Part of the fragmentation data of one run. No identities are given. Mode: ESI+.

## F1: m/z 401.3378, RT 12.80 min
{59.0632 ... 0.017; 88.1135 ... 0.361; 89.1157 ... 0.088; 102.1296 ... 0.012; 269.1077 ... 0.012; 271.1472 ... 0.013; 272.1538 ... 0.015; 300.1574 ... 0.019; 341.0966 ... 0.043; 365.3215 ... 0.037; 383.3313 ... 0.072; 384.2764 ... 0.029; 384.2930 ... 0.012; 401.3395 ... 1.000}

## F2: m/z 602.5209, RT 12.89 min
{88.0765 ... 0.031; 88.1134 ... 1.000; 89.0602 ... 0.021; 133.0846 ... 0.044; 134.0872 ... 0.020; 415.2580 ... 0.023; 416.2540 ... 0.121; 417.2598 ... 0.152; 525.2200 ... 0.046; 542.2457 ... 0.018; 585.4432 ... 0.030}

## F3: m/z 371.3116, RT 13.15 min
{59.0636 ... 0.277; 88.1138 ... 0.394; 101.0610 ... 0.080; 102.1290 ... 0.117; 111.0453 ... 0.105; 129.0547 ... 0.307; 147.0642 ... 0.083; 259.1912 ... 0.130; 284.1610 ... 0.102; 284.2016 ... 0.074; 354.3059 ... 0.073; 354.3407 ... 0.121; 354.3726 ... 0.322; 371.3138 ... 1.000}

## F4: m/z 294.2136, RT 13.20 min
{88.1132 ... 0.201; 102.1288 ... 0.282; 103.1312 ... 0.183; 157.0487 ... 0.108; 161.0962 ... 1.000; 174.0081 ... 0.084; 203.1057 ... 0.500; 221.1181 ... 0.501; 235.1684 ... 0.134; 238.1431 ... 0.085; 252.1702 ... 0.100; 277.1798 ... 0.508; 277.2143 ... 0.094; 277.2335 ... 0.081}

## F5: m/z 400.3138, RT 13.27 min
{74.0990 ... 0.037; 88.0782 ... 0.014; 88.1135 ... 1.000; 102.1289 ... 0.025; 271.1523 ... 0.063; 299.1704 ... 0.014; 317.1936 ... 0.013; 339.9699 ... 0.012; 341.1736 ... 0.017; 382.3203 ... 0.042; 383.1890 ... 0.011; 383.2262 ... 0.036; 383.2790 ... 0.088; 400.3182 ... 0.233}

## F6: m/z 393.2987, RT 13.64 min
{57.0738 ... 0.034; 71.0873 ... 0.050; 88.1140 ... 0.031; 113.1335 ... 0.030; 149.0233 ... 1.000; 150.0265 ... 0.966; 151.0281 ... 0.626; 167.0330 ... 0.121; 168.0378 ... 0.127; 169.0393 ... 0.101; 280.1620 ... 0.076; 281.1643 ... 0.134; 332.9537 ... 0.058; 333.0238 ... 0.051}

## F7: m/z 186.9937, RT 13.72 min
{54.9406 ... 0.059; 104.9934 ... 1.000; 105.0295 ... 0.056; 113.9737 ... 0.056; 123.0794 ... 0.083; 127.0834 ... 0.063; 127.1249 ... 0.083; 127.9559 ... 0.369; 145.0955 ... 0.240; 145.9641 ... 0.140; 151.0757 ... 0.081; 169.0863 ... 0.094; 169.9666 ... 0.577; 186.9935 ... 0.669}

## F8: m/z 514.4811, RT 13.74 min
{88.1133 ... 1.000; 89.0593 ... 0.097; 102.1289 ... 0.098; 116.1452 ... 0.164; 133.0839 ... 0.140; 134.0910 ... 0.134; 177.1114 ... 0.097; 327.2033 ... 0.181; 328.2050 ... 0.380; 329.2050 ... 0.589; 413.2655 ... 0.685; 497.3910 ... 0.311; 497.4500 ... 0.217; 514.4850 ... 0.930}

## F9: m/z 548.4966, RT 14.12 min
{88.1133 ... 0.033; 102.1290 ... 0.019; 107.0497 ... 0.172; 121.0661 ... 0.014; 149.0596 ... 0.411; 163.1110 ... 0.056; 167.0697 ... 0.205; 205.1224 ... 0.036; 219.1732 ... 0.030; 419.3515 ... 0.926; 475.4132 ... 1.000; 531.4063 ... 0.010; 531.4750 ... 0.172; 548.5022 ... 0.962}

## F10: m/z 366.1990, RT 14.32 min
{88.1135 ... 0.612; 181.0608 ... 0.014; 201.0455 ... 0.102; 223.1086 ... 0.040; 279.0931 ... 1.000; 279.1776 ... 0.012; 282.1810 ... 0.024; 283.2097 ... 0.013; 296.9150 ... 0.013; 324.1917 ... 0.021; 331.2534 ... 0.047; 349.2487 ... 0.034; 349.2975 ... 0.024; 366.1985 ... 0.342}

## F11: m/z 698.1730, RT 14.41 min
{498.1534 ... 0.019; 521.1378 ... 0.122; 550.1718 ... 0.010; 579.1424 ... 0.018; 594.1670 ... 0.187; 638.1556 ... 1.000; 656.1649 ... 0.085; 698.1766 ... 0.559}

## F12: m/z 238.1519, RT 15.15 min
{84.0826 ... 0.178; 88.1137 ... 0.815; 98.9763 ... 0.061; 112.0508 ... 0.104; 137.0349 ... 0.055; 154.0607 ... 0.066; 154.0979 ... 0.143; 155.0796 ... 0.056; 179.0798 ... 0.057; 196.1081 ... 0.163; 196.1432 ... 0.341; 203.0939 ... 0.072; 221.1503 ... 0.333; 238.1539 ... 1.000}

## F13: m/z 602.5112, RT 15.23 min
{88.0787 ... 0.011; 88.1133 ... 0.527; 133.0822 ... 0.023; 135.0885 ... 0.009; 415.2423 ... 0.014; 416.2459 ... 0.022; 416.2619 ... 0.035; 417.2619 ... 0.078; 525.2159 ... 0.011; 537.2308 ... 0.012; 567.3608 ... 0.010; 585.4137 ... 0.014; 585.4465 ... 0.011; 602.5146 ... 1.000}

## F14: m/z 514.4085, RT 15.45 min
{88.1133 ... 1.000; 89.0611 ... 0.083; 100.1124 ... 0.048; 116.1436 ... 0.190; 133.0862 ... 0.102; 134.0887 ... 0.060; 177.1107 ... 0.103; 327.1935 ... 0.100; 328.2057 ... 0.286; 329.2078 ... 0.587; 413.2649 ... 0.680; 497.3865 ... 0.360; 497.4555 ... 0.049; 497.4715 ... 0.049}

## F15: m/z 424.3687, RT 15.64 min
{88.1128 ... 0.047; 89.0611 ... 0.112; 133.0860 ... 0.195; 149.0239 ... 0.014; 151.0952 ... 0.022; 177.1122 ... 0.046; 195.1206 ... 0.024; 239.1485 ... 0.927; 323.2197 ... 0.021; 337.2242 ... 0.028; 339.1533 ... 0.013; 389.3048 ... 0.011; 407.3362 ... 0.385; 424.3631 ... 1.000}

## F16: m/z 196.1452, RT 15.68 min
{54.9410 ... 0.024; 69.9629 ... 0.120; 71.9422 ... 0.090; 73.0312 ... 0.022; 112.0513 ... 0.114; 113.9513 ... 1.000; 131.9614 ... 0.050; 137.1069 ... 0.022; 141.9559 ... 0.017; 154.0616 ... 0.019; 154.0980 ... 0.120; 154.9769 ... 0.973; 179.0930 ... 0.039; 196.1438 ... 0.303}

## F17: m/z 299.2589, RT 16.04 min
{57.0743 ... 0.046; 88.1135 ... 0.127; 96.9522 ... 0.130; 102.1274 ... 0.043; 130.9385 ... 0.758; 153.0135 ... 0.064; 156.1001 ... 0.048; 187.0006 ... 1.000; 212.1379 ... 0.068; 243.0624 ... 0.398; 257.1499 ... 0.032; 281.2485 ... 0.088; 282.1271 ... 0.032; 282.2800 ... 0.036}

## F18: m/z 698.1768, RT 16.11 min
{498.1540 ... 0.015; 521.1369 ... 0.126; 550.1885 ... 0.018; 579.1426 ... 0.024; 594.1674 ... 0.186; 636.1170 ... 0.012; 638.1572 ... 1.000; 638.2830 ... 0.011; 656.1631 ... 0.080; 698.1766 ... 0.525}

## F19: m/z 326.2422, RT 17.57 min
{59.0522 ... 0.059; 88.1136 ... 1.000; 89.1148 ... 0.067; 181.0160 ... 0.136; 223.9808 ... 0.062; 225.1519 ... 0.052; 239.1472 ... 0.051; 265.9854 ... 0.114; 284.1994 ... 0.081; 309.1574 ... 0.081; 309.2137 ... 0.101; 309.2317 ... 0.298; 309.2726 ... 0.077; 326.2460 ... 0.933}

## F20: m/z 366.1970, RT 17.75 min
{88.1135 ... 0.431; 201.0457 ... 0.100; 223.1074 ... 0.034; 279.0929 ... 1.000; 279.1844 ... 0.013; 282.1811 ... 0.025; 283.1764 ... 0.016; 296.9171 ... 0.011; 324.1913 ... 0.014; 331.2553 ... 0.027; 331.9492 ... 0.012; 348.9829 ... 0.011; 349.2864 ... 0.018; 366.1984 ... 0.372}

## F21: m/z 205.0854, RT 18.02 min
{84.9968 ... 0.250; 88.1133 ... 0.411; 118.0881 ... 1.000; 127.9551 ... 0.418; 145.0164 ... 0.273; 163.9708 ... 0.348; 164.9184 ... 0.349; 169.9684 ... 0.452; 170.0893 ... 0.256; 170.9638 ... 0.355; 175.1281 ... 0.419; 186.9921 ... 0.928; 187.1167 ... 0.248; 205.0822 ... 0.259}

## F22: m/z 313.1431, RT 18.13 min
{59.0628 ... 0.016; 65.0421 ... 0.018; 91.0554 ... 0.689; 100.1097 ... 0.023; 149.0232 ... 1.000; 170.0848 ... 0.017; 205.0851 ... 0.262; 212.1231 ... 0.019; 212.1382 ... 0.023; 239.0689 ... 0.035; 253.1467 ... 0.017; 254.1540 ... 0.021; 296.2175 ... 0.032; 313.1432 ... 0.520}

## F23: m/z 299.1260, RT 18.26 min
{88.1105 ... 0.050; 96.9528 ... 0.096; 130.9377 ... 0.719; 153.0152 ... 0.059; 156.0990 ... 0.060; 187.0018 ... 0.895; 198.1082 ... 0.148; 211.1149 ... 0.054; 212.1448 ... 0.080; 243.0640 ... 0.408; 257.9673 ... 0.077; 281.2516 ... 0.056; 282.1784 ... 0.065; 299.1261 ... 1.000}

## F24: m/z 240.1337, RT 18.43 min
{84.0829 ... 0.046; 85.0409 ... 0.224; 98.9754 ... 0.078; 127.0869 ... 0.449; 149.0236 ... 0.063; 157.9750 ... 0.051; 158.0127 ... 0.154; 180.9786 ... 0.151; 181.0969 ... 0.049; 195.1229 ... 0.059; 198.0905 ... 0.057; 198.1210 ... 0.050; 223.1192 ... 0.075; 240.1339 ... 1.000}

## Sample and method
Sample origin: Homo sapiens
Run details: material: postmortem serum; clinical group: Sudden Infant Death Syndrome; method: positive mode
Study: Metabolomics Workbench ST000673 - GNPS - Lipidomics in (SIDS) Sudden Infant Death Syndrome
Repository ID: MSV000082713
